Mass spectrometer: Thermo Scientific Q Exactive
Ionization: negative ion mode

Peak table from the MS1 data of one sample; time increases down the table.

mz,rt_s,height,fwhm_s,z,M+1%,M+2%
165.021,1134,9.4e4,6,-,-,-
80.965,1134,5.0e4,15,-,-,-
118.918,1137,6.1e4,55,-,-,-
165.020,1137,9.7e4,7,-,-,-
165.041,1139,1.1e5,2,-,-,-
136.863,1139,4.4e4,8,-,-,-
165.041,1142,1.1e5,6,-,-,-
118.993,1144,1.6e5,6,-,-,-
136.863,1146,5.2e4,8,-,-,-
165.020,1148,1.1e5,13,-,-,-
165.041,1149,1.1e5,4,-,-,-
119.077,1150,1.7e5,8,-,-,-
136.863,1153,5.2e4,6,-,-,-
118.993,1154,1.7e5,22,-,-,-
119.077,1155,1.6e5,6,-,-,-
154.940,1155,5.0e4,13,-,-,-
140.964,1155,4.7e4,10,-,-,-
165.021,1156,9.8e4,7,-,-,-
165.041,1157,1.1e5,10,-,-,-
165.041,1162,1.2e5,9,-,-,-
165.021,1162,1.1e5,13,-,-,-
136.863,1163,5.3e4,8,-,-,-
118.994,1164,1.0e5,3,-,-,-
119.076,1165,1.6e5,13,-,-,-
141.071,1165,5.5e4,48,-,-,-
119.077,1170,1.6e5,4,-,-,-
165.041,1170,1.1e5,21,-,-,-
136.863,1171,6.4e4,14,-,-,-
119.076,1172,1.3e5,4,-,-,-
114.936,1175,1.3e5,4,-,-,-
140.964,1178,4.4e4,7,-,-,-
114.936,1178,1.4e5,4,-,-,-
165.021,1178,1.1e5,9,-,-,-
119.077,1179,1.8e5,10,-,-,-
141.071,1186,6.4e4,30,-,-,-
165.020,1187,9.6e4,11,-,-,-
114.936,1189,1.7e5,12,-,-,-
118.994,1190,1.5e5,4,-,-,-
140.964,1190,5.7e4,4,-,-,-
165.041,1192,9.8e4,3,-,-,-
119.076,1193,1.5e5,5,-,-,-
165.021,1196,1.1e5,11,-,-,-
